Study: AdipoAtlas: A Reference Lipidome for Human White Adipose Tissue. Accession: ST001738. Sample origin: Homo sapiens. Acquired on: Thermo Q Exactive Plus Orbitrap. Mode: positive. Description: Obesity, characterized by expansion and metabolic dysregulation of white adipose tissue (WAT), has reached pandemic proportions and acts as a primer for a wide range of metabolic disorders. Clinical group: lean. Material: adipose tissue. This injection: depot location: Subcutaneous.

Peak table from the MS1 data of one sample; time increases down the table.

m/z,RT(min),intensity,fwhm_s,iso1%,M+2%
656.458,5.17,5.9e5,6,33,-
214.095,5.17,3.9e5,7,-,-
214.085,5.17,4.9e5,4,-,-
185.021,5.19,3.0e5,22,-,-
297.991,5.20,9.3e5,92,-,-
235.012,5.20,6.5e5,113,-,-
828.516,5.20,3.7e5,10,-,-
722.446,5.20,3.3e5,40,-,-
218.975,5.20,3.2e5,40,-,-
705.451,5.21,2.5e5,33,43,-
274.975,5.22,4.4e5,90,-,-
214.084,5.23,5.2e5,19,-,-
425.753,5.23,4.5e5,10,-,-
194.154,5.23,2.5e5,8,-,-
303.105,5.24,5.6e5,6,14,-
414.762,5.24,3.4e5,8,52,-
504.367,5.24,2.9e5,3,-,-
423.777,5.25,2.6e6,10,28,-
430.265,5.25,1.7e6,52,-,-
298.150,5.25,1.0e6,7,12,-
182.032,5.25,8.5e5,100,-,-
321.290,5.25,7.7e5,5,21,-
743.957,5.25,4.2e5,41,-,-
222.055,5.25,3.2e5,5,-,-
339.018,5.25,2.7e5,8,-,-
153.114,5.26,4.5e5,5,-,-
724.422,5.28,2.7e5,23,-,-
198.997,5.29,2.6e5,9,-,-
581.301,5.29,4.2e5,9,-,-
467.763,5.30,5.7e5,12,56,-
151.098,5.30,4.7e5,13,-,-
500.290,5.30,2.8e5,9,-,-
299.136,5.30,2.6e5,7,-,-
509.675,5.30,2.5e5,6,-,-
559.319,5.31,5.2e5,9,25,-
353.084,5.32,2.6e5,108,-,-
628.427,5.33,1.3e6,7,36,8
499.286,5.34,1.2e6,9,-,-
633.382,5.34,2.5e5,5,51,-
500.331,5.35,4.3e5,36,-,-
783.020,5.35,2.7e5,36,-,-
184.065,5.35,2.6e5,101,-,-
176.023,5.36,2.7e6,31,-,-
214.085,5.36,4.2e5,4,-,-
421.751,5.39,5.2e5,46,-,-
421.259,5.40,1.1e6,8,42,-
427.389,5.40,8.1e5,6,26,-
452.779,5.41,8.9e5,50,-,-
214.095,5.42,3.4e5,19,-,-
742.984,5.42,5.3e5,38,-,-
500.665,5.42,5.2e5,13,-,-
216.094,5.45,3.1e5,32,-,-
271.274,5.47,4.2e5,6,16,-
466.329,5.48,1.5e6,10,26,-
178.134,5.48,6.2e5,6,-,-
443.765,5.48,4.8e5,43,-,-
180.138,5.48,4.2e5,6,-,-
454.755,5.49,2.8e5,36,-,-
166.054,5.50,2.7e5,32,-,-
464.314,5.52,1.3e6,8,26,-
744.458,5.53,2.9e5,42,-,-
689.559,5.53,2.5e5,7,43,-
399.358,5.54,1.4e6,6,27,-
214.084,5.55,4.6e5,5,-,-
298.150,5.57,1.8e6,6,13,-
303.105,5.57,1.2e6,6,14,-
791.523,5.57,5.0e5,40,-,-
661.528,5.57,4.3e5,13,-,-
438.298,5.58,2.7e6,9,21,3
452.278,5.58,2.1e6,52,-,-
524.685,5.60,3.3e5,15,-,-
214.084,5.61,4.7e5,10,-,-
217.089,5.61,3.8e5,91,-,-
214.095,5.61,4.7e5,7,-,-
421.761,5.61,2.5e5,8,-,-
792.025,5.62,3.9e5,32,-,-
554.328,5.63,3.7e5,46,-,-
445.288,5.64,2.8e6,7,42,-
153.114,5.64,7.0e5,5,-,-
700.484,5.64,3.1e5,4,45,-
804.531,5.64,2.5e5,40,-,-
214.095,5.66,3.9e5,8,-,-
524.350,5.67,3.6e5,19,-,-
193.002,5.67,2.8e5,114,-,-
447.766,5.67,2.5e5,8,44,-
393.309,5.69,5.3e5,5,-,-
515.675,5.69,3.6e5,24,-,-
526.293,5.70,5.7e5,9,29,-
196.052,5.71,1.1e6,5,8,-
194.054,5.72,9.9e5,6,-,-
214.084,5.72,4.5e5,9,-,-
183.062,5.73,2.8e6,5,-,-
202.180,5.73,3.8e5,6,-,-
453.281,5.73,3.1e5,38,33,-
489.776,5.73,3.1e5,5,46,-
746.435,5.73,2.9e5,36,-,-
530.324,5.73,2.7e5,9,-,-
672.453,5.76,8.8e5,6,40,13
184.145,5.76,5.8e5,144,-,-
528.309,5.76,3.3e5,8,-,-
524.275,5.76,2.9e5,8,-,-
150.104,5.77,3.1e6,6,18,80
576.341,5.77,3.6e5,30,-,-
244.180,5.78,2.8e5,3,-,-
317.259,5.79,2.9e5,4,-,-
224.128,5.80,1.3e6,6,19,-
764.495,5.80,1.1e6,31,-,-
153.113,5.80,7.5e5,3,-,-
151.098,5.80,5.4e5,3,-,-
543.313,5.80,4.7e5,7,26,-
483.327,5.80,4.5e5,9,-,-
504.308,5.80,4.4e5,8,-,-
446.291,5.80,3.2e5,7,-,-
244.681,5.80,2.6e5,3,-,-
244.682,5.80,3.4e5,3,-,-
727.463,5.80,2.7e5,13,-,-
509.334,5.81,3.4e5,8,-,-
235.175,5.81,3.0e5,5,-,-
763.492,5.82,2.7e6,34,78,-
480.308,5.82,2.1e6,9,25,5
482.324,5.82,1.6e6,10,-,-
199.189,5.82,9.4e5,309,-,-
753.613,5.82,9.2e5,7,41,-
264.196,5.82,4.5e5,5,32,-
244.180,5.82,4.0e5,5,-,-
266.708,5.83,8.6e5,5,-,-
265.196,5.83,6.5e5,5,-,-
381.251,5.83,4.1e5,5,-,-
813.536,5.83,3.3e5,28,-,-
486.346,5.83,2.9e5,9,-,-
285.026,5.84,4.4e5,7,-,-
365.277,5.85,1.1e6,6,24,-
443.272,5.85,3.8e5,8,63,-
777.508,5.86,1.2e6,40,74,-
209.040,5.86,7.8e5,6,-,-
367.091,5.86,3.5e5,5,-,-
524.350,5.86,3.0e5,10,-,-
240.232,5.86,2.8e5,6,-,-
203.032,5.87,9.0e5,7,-,-
210.134,5.87,5.3e5,6,-,-
244.049,5.87,4.1e5,7,-,-
223.174,5.87,3.1e5,4,-,-
221.033,5.87,2.7e5,5,-,-
262.060,5.87,1.0e6,7,-,-
515.341,5.87,7.0e5,24,-,-
203.023,5.87,4.6e5,5,-,-
223.097,5.87,4.2e5,10,21,-
764.997,5.88,4.4e5,32,-,-
266.018,5.88,2.8e5,7,-,-
215.087,5.88,2.8e5,10,-,-
478.293,5.89,1.7e6,8,28,-
786.508,5.89,7.9e5,10,14,-
465.778,5.89,3.9e5,9,-,-
814.038,5.89,3.3e5,8,-,-
787.010,5.89,3.2e5,10,-,-
361.012,5.89,3.1e5,6,-,-
799.521,5.90,7.7e5,19,-,-
530.016,5.90,6.4e5,9,-,-
474.291,5.91,2.3e6,26,47,-
454.293,5.92,1.1e6,7,-,-
487.299,5.93,3.1e6,6,54,-
785.505,5.93,1.9e6,11,78,-
543.313,5.93,6.1e5,6,29,-
800.524,5.93,3.8e5,9,-,-
769.510,5.93,3.2e5,9,-,-
244.205,5.93,2.8e5,7,-,-
496.304,5.93,1.1e6,8,41,-
539.025,5.93,4.7e5,17,79,-
324.207,5.93,3.1e5,168,-,-
183.062,5.94,2.5e6,11,-,-
170.129,5.94,5.4e5,218,-,-
222.055,5.94,2.6e5,5,-,-
467.301,5.95,4.5e5,6,-,-
302.196,5.95,4.2e5,5,-,-
260.166,5.95,2.8e5,4,-,-
455.296,5.95,2.6e5,7,-,-
176.023,5.96,2.0e6,5,-,-
158.973,5.96,1.7e6,3,-,-
529.682,5.96,8.1e5,9,-,-
800.022,5.96,5.5e5,20,-,-
248.165,5.96,3.8e5,6,21,-
530.351,5.96,3.5e5,12,-,-
876.684,5.97,2.5e5,4,61,-
342.176,5.98,7.8e5,4,-,-
489.776,5.99,3.4e5,7,-,-
531.334,5.99,2.8e5,3,-,-
265.122,5.99,2.8e5,4,-,-
516.658,5.99,2.7e5,3,75,-
198.989,6.00,1.7e6,3,-,-
347.131,6.00,9.0e5,3,-,-
245.078,6.00,7.9e5,4,-,-
198.951,6.00,6.1e5,4,-,-
189.073,6.00,5.3e5,5,-,-
476.769,6.00,4.8e5,4,-,-
304.965,6.00,4.6e5,2,-,-
174.014,6.00,4.5e5,3,-,-
239.978,6.00,4.5e5,3,-,-
299.183,6.00,3.7e5,3,-,-
153.064,6.00,3.5e5,4,-,-
454.755,6.00,3.4e5,6,-,-
218.936,6.00,3.3e5,2,-,-
206.028,6.00,3.2e5,2,-,-
165.001,6.00,3.0e5,2,-,-
338.968,6.00,2.8e5,2,-,-
722.445,6.00,2.8e5,2,-,-
199.949,6.00,2.7e5,3,-,-
222.005,6.00,2.9e6,3,-,-
271.973,6.00,2.4e6,3,-,-
247.004,6.00,1.7e6,3,-,-
282.950,6.00,1.5e6,4,-,-
209.040,6.00,1.5e6,3,-,-
164.921,6.00,1.1e6,3,-,-
157.084,6.00,9.4e5,9,-,-
281.952,6.00,6.7e5,3,-,-
765.970,6.00,6.1e5,7,89,-
189.970,6.00,6.0e5,3,-,-
171.099,6.00,4.7e5,5,-,-
804.977,6.00,4.7e5,2,-,-
479.748,6.00,4.4e5,2,-,-
492.254,6.00,4.4e5,3,-,-
501.259,6.00,4.1e5,3,-,-
258.962,6.00,3.7e5,2,-,-
243.938,6.00,3.5e5,2,-,-
285.949,6.00,3.1e5,2,-,-
185.959,6.00,2.6e5,3,-,-
244.954,6.01,2.8e6,4,-,-
362.957,6.01,2.3e6,5,-,-
228.984,6.01,1.6e6,4,-,-
366.975,6.01,1.6e6,7,-,-
329.007,6.01,1.3e6,3,-,-
444.960,6.01,1.3e6,3,-,-
369.113,6.01,1.2e6,3,-,-
727.957,6.01,1.2e6,3,-,-
435.979,6.01,1.1e6,4,-,-
468.971,6.01,1.1e6,5,-,-
517.982,6.01,1.0e6,9,-,-
353.976,6.01,1.0e6,3,-,-
364.953,6.01,9.9e5,5,-,-
408.960,6.01,9.8e5,3,-,-
411.010,6.01,8.8e5,4,-,-
246.951,6.01,8.4e5,4,-,-
367.952,6.01,8.3e5,3,-,-
612.984,6.01,6.3e5,5,-,-
363.955,6.01,6.2e5,4,-,-
326.957,6.01,6.2e5,2,-,-
365.277,6.01,6.0e5,3,-,-
632.977,6.01,5.7e5,5,-,-
246.923,6.01,5.1e5,2,-,-
534.637,6.01,4.1e5,5,101,-
186.991,6.02,2.7e6,3,-,-
186.991,6.02,2.3e6,2,-,-
982.972,6.02,1.9e6,12,-,-
186.989,6.02,1.6e6,3,-,-
448.978,6.02,1.3e6,5,-,-
1064.975,6.02,1.1e6,12,-,-
187.002,6.02,1.0e6,3,-,-
850.961,6.02,9.9e5,4,-,-
550.974,6.02,8.5e5,7,-,-
528.959,6.02,6.6e5,4,-,-
392.990,6.02,6.3e5,3,-,-
772.972,6.02,6.0e5,6,-,-
577.976,6.02,5.9e5,3,-,-
556.996,6.02,4.8e5,2,-,-
769.451,6.02,4.8e5,4,-,-
173.079,6.02,4.8e5,5,-,-
410.957,6.02,4.7e5,3,-,-
596.977,6.02,3.9e5,2,-,-
870.634,6.02,3.5e5,3,-,-
544.484,6.03,2.6e6,5,-,-
626.486,6.03,2.1e6,3,-,-
708.489,6.03,1.9e6,11,-,-
526.963,6.03,1.5e6,15,-,-
736.961,6.03,1.5e6,12,-,-
490.963,6.03,9.1e5,4,-,-
721.002,6.03,7.7e5,3,-,-
724.421,6.03,7.6e5,4,83,-
474.993,6.03,6.8e5,6,-,-
432.985,6.03,6.3e5,2,-,-
638.999,6.03,5.7e5,4,-,-
536.974,6.03,4.3e5,2,-,-
677.977,6.04,2.7e6,9,-,-
831.494,6.04,1.7e6,4,-,-
220.167,6.04,1.5e6,9,-,-
1036.000,6.04,1.5e6,8,-,-
637.477,6.04,1.3e6,9,-,-
841.984,6.04,1.2e6,5,-,-
719.480,6.04,1.2e6,6,-,-
993.010,6.04,1.1e6,9,-,-
493.013,6.04,5.2e5,3,-,-
201.011,6.04,4.2e5,3,-,-
590.994,6.05,2.6e6,15,22,-
877.013,6.05,1.9e6,4,-,-
768.447,6.05,1.7e6,9,-,-
911.007,6.05,1.3e6,8,-,-
597.035,6.05,1.1e6,2,-,-
228.022,6.05,8.5e5,9,-,-
666.001,6.05,7.4e5,3,-,-
432.988,6.06,2.8e6,4,-,-
272.006,6.06,1.5e6,8,-,-
626.987,6.06,1.2e6,11,-,-
585.985,6.06,1.1e6,11,-,-
556.009,6.06,9.2e5,10,-,-
189.002,6.06,9.0e5,9,-,-
608.966,6.06,8.3e5,4,-,-
234.056,6.06,7.6e5,4,-,-
983.974,6.06,7.1e5,9,-,-
572.966,6.06,7.1e5,4,-,-
659.800,6.06,6.5e5,3,-,-
800.981,6.06,1.5e6,9,-,-
959.016,6.06,1.3e6,8,-,-
754.008,6.06,1.2e6,8,-,-
1159.006,6.06,1.2e6,3,-,-
433.030,6.06,6.4e5,11,-,-
446.956,6.06,5.2e5,5,-,-
514.987,6.07,2.9e6,4,-,-
829.004,6.07,2.3e6,9,22,-
718.979,6.07,2.1e6,8,-,-
518.015,6.07,2.1e6,7,-,-
682.021,6.07,1.8e6,7,-,-
596.986,6.07,1.7e6,7,-,-
1036.502,6.07,1.4e6,5,-,-
515.024,6.07,1.3e6,9,-,-
885.525,6.07,1.3e6,5,-,-
678.983,6.07,1.3e6,4,-,-
1077.504,6.07,1.2e6,6,-,-
1116.697,6.07,1.2e6,6,-,-
530.982,6.07,1.1e6,15,-,-
1171.367,6.07,1.1e6,6,-,-
419.992,6.07,1.1e6,7,-,-
799.010,6.07,1.0e6,7,-,-
1062.029,6.07,1.0e6,7,-,-
301.141,6.07,8.7e5,9,-,-
758.008,6.07,7.0e5,3,-,-
186.912,6.07,6.7e5,13,-,-
599.985,6.07,6.2e5,15,-,-
350.788,6.07,5.7e5,5,-,-
164.949,6.07,4.8e5,6,-,-
953.997,6.08,2.6e6,6,65,-
836.011,6.08,2.0e6,4,-,-
1034.693,6.08,1.7e6,5,-,-
913.497,6.08,1.7e6,9,-,-
872.495,6.08,1.7e6,10,-,-
754.999,6.08,1.4e6,10,-,-
795.010,6.08,1.4e6,7,-,-
1144.032,6.08,1.3e6,4,-,-
790.962,6.08,1.2e6,8,-,-
253.975,6.08,8.0e5,9,-,-
257.730,6.08,7.0e5,2,-,-
690.969,6.08,6.2e5,12,-,-
509.995,6.08,6.2e5,5,-,-
1089.364,6.09,2.2e6,5,-,-
502.981,6.09,1.5e6,4,-,-
277.098,6.09,1.4e6,12,-,-
759.980,6.09,1.3e6,11,65,-
447.020,6.09,1.2e6,7,-,-
790.993,6.09,1.1e6,10,-,-
840.587,6.09,1.0e6,5,-,-
187.003,6.09,1.0e6,9,-,-
1118.505,6.09,8.7e5,10,-,-
836.513,6.09,6.4e5,5,-,-
1009.031,6.10,2.9e6,7,-,-
747.001,6.10,2.5e6,10,-,-
269.010,6.10,2.0e6,12,-,-
172.980,6.10,1.9e6,14,-,-
600.018,6.10,1.8e6,7,-,-
258.054,6.10,1.8e6,13,-,-
1171.534,6.10,1.8e6,8,-,-
1077.001,6.10,1.7e6,7,-,-
351.016,6.10,1.4e6,10,-,-
844.524,6.10,1.2e6,8,-,-
837.002,6.10,1.2e6,10,-,-
479.246,6.10,1.2e6,7,-,-
544.984,6.10,8.5e5,7,-,-
1000.017,6.10,8.4e5,5,-,-
842.603,6.10,8.2e5,8,-,-
350.981,6.10,6.2e5,6,-,-
583.998,6.10,6.0e5,11,-,-
186.970,6.10,5.1e5,6,-,-
585.485,6.11,2.9e6,11,-,-
1049.030,6.11,2.1e6,6,68,-
596.476,6.11,1.4e6,8,-,-
1007.360,6.11,1.4e6,6,-,-
713.006,6.11,1.2e6,8,-,-
846.027,6.11,1.1e6,7,-,-
238.067,6.11,1.1e6,11,-,-
1171.701,6.11,1.0e6,5,-,-
749.991,6.11,1.0e6,11,-,-
979.692,6.11,9.2e5,5,-,-
169.751,6.11,5.4e5,9,-,-
499.075,6.12,2.2e6,5,-,-
672.996,6.12,2.1e6,11,-,-
994.999,6.12,2.0e6,6,68,-
790.492,6.12,1.9e6,7,-,-
581.078,6.12,1.8e6,4,-,-
554.973,6.12,1.4e6,5,-,-
663.081,6.12,1.4e6,5,-,-
678.478,6.12,1.3e6,8,-,-
1034.360,6.12,1.3e6,7,-,-
831.995,6.12,1.0e6,8,-,-
745.083,6.12,8.5e5,6,-,-
